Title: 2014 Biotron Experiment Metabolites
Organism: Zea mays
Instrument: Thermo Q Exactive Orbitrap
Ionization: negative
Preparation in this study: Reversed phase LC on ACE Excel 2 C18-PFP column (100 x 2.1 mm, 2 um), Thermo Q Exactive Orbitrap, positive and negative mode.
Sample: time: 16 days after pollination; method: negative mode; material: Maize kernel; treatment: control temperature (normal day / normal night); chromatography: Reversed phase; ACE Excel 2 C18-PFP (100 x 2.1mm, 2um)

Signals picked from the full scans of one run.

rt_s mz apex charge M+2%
3 104.025 2.7e5 - -
3 121.029 2.6e5 - -
3 119.025 2.4e5 - -
3 132.056 2.4e5 - -
3 170.047 2.3e5 - -
3 172.063 2.1e5 - -
3 107.025 1.9e5 - -
3 124.027 1.9e5 - -
3 146.036 1.3e5 - -
3 182.047 1.2e5 - -
3 124.015 1.1e5 - -
4 195.027 3.4e5 - -
4 202.048 3.3e5 - -
4 187.037 3.3e5 - -
4 163.038 3.2e5 - -
4 200.032 3.2e5 - -
4 120.057 3.1e5 - -
4 154.037 3.1e5 - -
4 146.047 3.1e5 - -
4 109.015 3.0e5 - -
4 146.011 2.9e5 - -
4 198.053 2.9e5 - -
4 193.059 2.8e5 - -
4 174.042 2.8e5 - -
4 156.031 2.7e5 - -
4 169.027 2.6e5 - -
4 200.044 2.6e5 - -
4 136.051 2.6e5 - -
4 214.049 2.6e5 - -
4 171.042 2.6e5 - -
4 189.053 2.5e5 - -
4 145.015 2.5e5 - -
4 183.042 2.5e5 - -
4 190.048 2.5e5 - -
4 155.021 2.4e5 - -
4 148.026 2.4e5 - -
4 161.011 2.4e5 - -
4 176.021 2.4e5 - -
4 165.053 2.4e5 - -
4 168.063 2.3e5 - -
4 185.021 2.3e5 - -
4 186.053 2.3e5 - -
4 153.053 2.3e5 - -
4 173.058 2.3e5 - -
4 162.042 2.2e5 - -
4 177.053 2.2e5 - -
4 125.047 2.2e5 - -
4 236.065 2.2e5 - -
4 133.016 2.2e5 - -
4 159.031 2.2e5 - -
4 148.052 2.2e5 - -
4 151.026 2.2e5 - -
4 166.037 2.2e5 - -
4 217.059 2.1e5 - -
4 221.055 2.1e5 - -
4 149.047 2.1e5 - -
4 213.064 2.1e5 - -
4 219.038 2.0e5 - -
4 149.058 2.0e5 - -
4 134.011 2.0e5 - -
4 203.032 2.0e5 - -
4 199.038 2.0e5 - -
4 201.053 1.9e5 - -
4 164.021 1.9e5 - -
4 124.052 1.9e5 - -
4 202.060 1.8e5 - -
4 187.049 1.8e5 - -
4 192.064 1.8e5 - -
4 123.031 1.8e5 - -
4 204.028 1.8e5 - -
4 193.048 1.7e5 - -
4 226.059 1.7e5 - -
4 172.038 1.6e5 - -
4 185.058 1.6e5 - -
4 122.047 1.6e5 - -
4 218.043 1.6e5 - -
4 163.026 1.6e5 - -
4 229.059 1.5e5 - -
4 159.068 1.5e5 - -
4 163.062 1.5e5 - -
4 206.044 1.5e5 - -
4 204.063 1.5e5 - -
4 215.044 1.5e5 - -
4 200.069 1.5e5 - -
4 230.054 1.4e5 - -
4 170.032 1.4e5 - -
4 166.048 1.4e5 - -
4 164.058 1.4e5 - -
4 201.028 1.4e5 - -
4 139.026 1.3e5 - -
4 189.064 1.3e5 - -
4 184.026 1.3e5 - -
4 138.042 1.3e5 - -
4 178.037 1.3e5 - -
4 237.049 1.3e5 - -
4 205.059 1.3e5 - -
4 186.043 1.3e5 - -
4 110.047 1.3e5 - -
4 212.044 1.3e5 - -
4 222.038 1.3e5 - -
4 220.070 1.2e5 - -
4 190.038 1.2e5 - -
4 245.065 1.2e5 - -
4 217.048 1.2e5 - -
4 176.058 1.2e5 - -
4 138.031 1.2e5 - -
4 177.065 1.2e5 - -
4 232.070 1.2e5 - -
4 208.059 1.1e5 - -
4 205.048 1.1e5 - -
4 244.071 1.1e5 - -
4 181.048 1.1e5 - -
4 162.054 1.1e5 - -
4 135.068 1.1e5 - -
4 216.064 1.1e5 - -
4 233.055 1.1e5 - -
4 137.047 1.1e5 - -
4 180.064 1.1e5 - -
4 165.042 1.1e5 - -
4 197.043 1.0e5 - -
4 232.059 1.0e5 - -
4 150.067 1.0e5 - -
4 125.035 1.0e5 - -
4 171.068 9.9e4 - -
4 220.059 9.9e4 - -
4 246.050 9.7e4 - -
4 219.075 9.7e4 - -
4 84.020 9.6e4 - -
4 172.027 9.5e4 - -
4 173.047 9.5e4 - -
4 216.075 9.3e4 - -
4 153.042 9.2e4 - -
4 121.041 9.1e4 - -
4 203.069 9.1e4 - -
4 150.031 9.1e4 - -
4 213.053 8.9e4 - -
4 212.069 8.8e4 - -
4 140.058 8.7e4 - -
4 110.000 8.7e4 - -
4 168.053 8.6e4 - -
4 148.063 8.6e4 - -
4 231.075 8.5e4 - -
4 228.076 8.2e4 - -
4 194.031 8.2e4 - -
4 154.027 8.2e4 - -
4 210.054 8.1e4 - -
4 182.033 7.5e4 - -
4 140.047 7.3e4 - -
4 204.052 7.3e4 - -
4 180.052 7.3e4 - -
4 162.031 6.0e4 - -
4 164.047 6.0e4 - -
4 129.020 5.9e4 - -
4 200.058 5.8e4 - -
4 193.036 5.7e4 - -
4 148.015 5.3e4 - -
4 189.078 5.2e4 - -
4 170.871 3.3e5 - -
4 114.934 2.8e5 - -
4 182.896 2.5e5 - -
4 83.036 2.3e5 - -
4 82.041 2.1e5 - -
4 172.867 2.0e5 - -
4 96.020 1.5e5 - -
4 227.055 1.5e5 - -
4 214.059 1.4e5 - -
4 123.056 1.3e5 - -
4 201.064 1.3e5 - -
4 80.974 9.9e4 - -
4 225.065 9.8e4 - -
4 217.071 9.4e4 - -
4 138.067 8.9e4 - -
4 241.071 8.6e4 - -
4 87.020 8.4e4 - -
4 228.065 8.3e4 - -
4 177.042 8.1e4 - -
4 158.073 8.1e4 - -
4 128.878 7.9e4 - -
4 173.083 7.2e4 - -
4 113.036 6.4e4 - -
4 215.069 5.9e4 - -
4 202.074 5.9e4 - -
4 72.008 5.7e4 - -
4 162.068 5.6e4 - -
4 125.058 5.6e4 - -
4 166.062 5.0e4 - -
4 154.062 4.7e4 - -
4 92.928 3.3e5 - -
4 833.522 3.1e5 1 -
4 184.916 1.9e5 - -
4 248.888 1.1e5 - -
4 167.871 8.7e4 - -
4 227.079 7.4e4 - -
4 118.993 4.8e4 - -
4 169.868 4.7e4 - -
4 109.986 1.5e5 - -
4 238.932 1.4e5 - -
4 136.863 1.3e5 - -
4 162.982 9.8e4 - -
4 128.960 8.2e4 - -
4 137.024 6.3e4 - -
4 189.042 3.3e4 - -
5 95.025 1.4e5 - -
5 82.029 4.3e4 - -
5 308.864 3.3e5 - -
5 128.975 3.3e5 - -
5 336.859 3.0e5 - -
5 394.889 2.9e5 1 -
5 185.933 2.7e5 - -
5 177.900 2.7e5 1 28
5 99.949 2.3e5 - -
5 133.910 1.8e5 - -
5 181.929 1.8e5 - -
5 317.887 1.7e5 - -
5 193.894 1.7e5 - -
5 141.944 1.4e5 - -
5 196.894 1.4e5 - -
5 186.931 1.3e5 - -
5 323.903 1.3e5 1 -
5 194.924 1.3e5 - -
5 240.911 1.2e5 - -
5 145.919 1.1e5 - -
5 472.833 1.1e5 - -
5 204.957 1.1e5 - -
5 148.918 9.2e4 - -
5 332.870 8.2e4 - -
5 404.846 7.1e4 - -
5 182.934 6.8e4 - -
5 376.851 6.1e4 - -
5 462.878 5.0e4 - -
5 207.931 4.6e4 - -
5 378.845 3.4e4 - -
5 179.936 2.6e4 - -
5 209.067 2.6e5 - -
5 231.932 2.2e5 - -
5 109.029 1.6e5 - -
5 388.874 1.6e5 - -
5 230.955 1.5e5 - -
5 264.882 1.2e5 - -
5 115.040 1.1e5 - -
5 129.056 9.8e4 - -
5 124.984 5.2e4 - -
5 148.041 4.7e4 - -
5 318.870 4.4e4 - -
5 131.071 3.8e4 - -
5 114.020 2.9e5 1 -
5 96.960 1.9e5 - -
5 112.004 1.7e5 - -
5 124.004 1.7e5 - -
5 113.024 1.6e5 - -
5 96.009 1.1e5 - -
5 137.036 9.6e4 - -
5 111.009 9.1e4 - -
5 112.040 9.1e4 - -
5 141.031 8.6e4 - -
5 128.035 7.8e4 - -
5 129.976 6.5e4 - -
5 299.919 6.1e4 - -
5 139.040 5.3e4 - -
5 124.040 4.4e4 - -
5 195.937 3.6e4 - -
5 71.013 3.2e4 - -
5 197.963 2.7e4 - -
5 131.990 2.4e4 - -
5 145.931 2.3e4 - -
5 121.004 1.8e5 - -
5 126.020 7.5e4 - -
5 164.948 6.8e4 - -
5 122.025 6.6e4 - -
5 155.992 4.9e4 - -
5 116.035 4.2e4 - -
5 185.913 4.1e4 - -
5 129.936 3.7e4 - -
5 153.031 3.5e4 - -
5 136.040 3.1e4 - -
5 154.051 2.5e4 - -
5 85.029 2.3e4 - -
5 226.917 2.3e4 - -
6 123.009 1.2e5 - -
6 135.020 6.9e4 - -
6 72.992 1.6e5 - -
6 84.009 7.9e4 - -
6 99.020 6.6e4 - -
6 103.003 6.5e4 - -
6 140.035 5.4e4 - -
6 138.019 4.2e4 - -
6 114.002 4.0e4 - -
6 154.014 2.5e4 - -
6 103.040 1.0e5 - -
6 130.014 8.0e4 - -
6 113.981 6.4e4 - -
6 127.999 5.8e4 - -
6 164.997 2.8e4 - -
6 86.024 2.6e4 - -
6 110.025 9.9e4 - -
6 129.031 3.1e4 - -
6 167.007 2.5e4 - -
6 520.908 2.3e4 - -
7 85.004 3.2e5 - -
7 127.015 3.1e5 1 -
7 115.015 7.7e4 - -
7 300.903 6.4e4 - -
7 115.990 5.7e4 - -
7 98.975 5.2e4 - -
7 102.019 4.2e4 - -
7 139.004 3.7e4 - -
7 115.003 2.3e4 - -
8 99.008 1.4e5 - -
8 139.015 5.6e4 - -
9 98.024 1.7e5 - -
9 92.928 3.2e4 - -
9 203.034 2.6e4 - -
9 137.981 2.5e4 - -
9 93.991 2.3e4 - -
9 140.981 2.3e4 - -
9 164.927 3.0e5 - -
10 146.961 2.3e5 - -
10 178.949 8.7e4 - -
10 192.992 2.9e4 - -
10 156.925 2.8e4 - -
10 94.925 2.3e4 - -
11 186.002 5.9e4 - -
11 153.947 2.7e4 - -
12 154.947 6.4e4 - -
12 112.953 2.6e4 - -
12 166.925 9.7e4 - -
13 220.966 3.3e4 - -
14 103.014 1.2e5 - -
14 254.927 1.1e5 - -
14 249.964 4.1e4 - -
14 101.975 4.1e4 - -
14 188.906 2.9e4 - -
14 328.893 4.8e4 - -
14 243.946 4.8e4 - -
14 130.051 2.3e4 - -
14 169.945 2.2e4 - -
15 142.996 2.5e4 - -
15 178.884 2.4e4 - -
16 384.936 8.9e4 - -
16 368.888 4.0e4 - -
16 374.907 3.0e4 - -
17 232.915 1.0e5 - -
17 306.922 8.6e4 - -
17 113.110 3.2e4 - -
18 93.007 5.7e4 - -
18 173.937 4.7e4 - -
18 128.947 4.6e4 - -
18 266.905 3.0e4 - -
19 170.941 2.5e5 - -
19 171.941 7.4e4 - -
19 162.908 3.8e4 - -
20 196.941 1.4e5 - -
20 248.907 5.5e4 - -
20 446.904 5.8e4 - -
20 78.958 4.8e4 - -
20 260.873 4.6e4 - -
20 201.932 3.7e4 - -
20 396.881 2.8e4 - -
21 248.920 8.4e4 - -
22 197.940 1.3e5 - -
22 199.936 1.0e5 - -
22 154.996 3.1e4 - -
22 272.889 2.9e4 - -
22 344.880 2.6e4 - -
23 116.947 2.2e4 - -
23 208.917 3.9e4 - -
23 166.908 2.8e4 - -
24 176.960 6.0e4 - -
24 234.912 4.2e4 - -
25 112.954 2.8e4 - -
26 452.923 4.6e4 - -
26 186.939 3.0e4 - -
26 168.946 2.6e4 - -
26 300.932 2.5e4 - -
26 316.948 2.8e5 1 -
26 232.944 1.5e5 - -
27 186.965 4.4e4 - -
27 190.905 2.9e4 - -
28 242.906 2.7e4 - -
29 402.898 3.8e4 - -
29 220.924 3.4e4 - -
29 240.928 1.7e5 - -
29 378.919 1.7e5 - -
29 178.958 9.4e4 - -
29 146.947 9.0e4 - -
29 128.981 5.6e4 - -
29 318.830 5.5e4 - -
29 78.958 5.1e4 - -
29 181.976 5.0e4 - -
29 322.913 4.2e4 - -
29 264.908 4.0e4 - -
29 324.885 3.4e4 - -
29 194.966 3.0e4 - -
29 311.935 2.8e4 - -
29 208.937 2.5e4 - -
29 444.889 2.5e4 - -
30 286.933 3.2e4 - -
31 92.007 1.3e5 - -
31 92.974 3.1e4 - -
32 176.936 2.6e5 - -
